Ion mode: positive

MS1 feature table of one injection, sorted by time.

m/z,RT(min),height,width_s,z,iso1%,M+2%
128.950,12.75,8.4e0,18,-,-,-
156.992,12.77,1.3e1,12,-,-,-
153.956,12.77,1.3e1,16,-,-,-
128.034,12.77,1.1e1,5,-,-,-
106.907,12.77,8.1e0,20,-,-,-
110.976,12.81,1.2e1,11,-,-,-
239.893,12.81,8.1e0,6,-,-,-
272.887,12.82,8.1e0,5,-,-,-
147.929,12.84,1.8e1,8,-,-,-
109.970,12.84,1.1e1,23,-,-,-
102.508,12.86,2.0e1,12,-,-,-
187.923,12.86,1.6e1,4,-,-,-
156.987,12.87,2.0e1,10,-,-,-
106.911,12.87,7.1e0,4,-,-,-
284.906,12.89,1.3e1,8,-,-,-
153.123,12.89,9.8e0,9,-,-,-
128.029,12.89,8.1e0,7,-,-,-
135.970,12.91,1.6e1,4,-,-,-
184.924,12.91,1.5e1,13,-,-,-
339.158,12.92,2.1e1,5,-,-,-
297.083,12.92,1.8e1,9,-,-,-
102.092,12.92,1.3e1,12,-,-,-
267.895,12.92,1.3e1,11,-,-,-
246.880,12.92,1.0e1,8,-,-,-
119.960,12.94,1.6e1,12,-,-,-
103.961,12.94,1.4e1,6,-,-,-
124.966,12.94,1.1e1,10,-,-,-
133.932,12.94,6.1e0,7,-,-,-
153.964,12.96,1.3e1,6,-,-,-
454.362,12.96,7.1e0,11,-,-,-
293.884,12.98,1.3e1,10,-,-,-
146.955,12.99,1.0e1,11,-,-,-
614.484,12.99,7.1e0,6,-,-,-
113.015,13.01,2.2e1,12,-,-,-
185.921,13.01,1.1e1,17,-,-,-
181.928,13.01,8.1e0,4,-,-,-
468.387,13.01,7.1e0,7,-,-,-
247.877,13.01,7.1e0,10,-,-,-
240.888,13.01,5.1e0,7,-,-,-
135.970,13.04,1.5e1,4,-,-,-
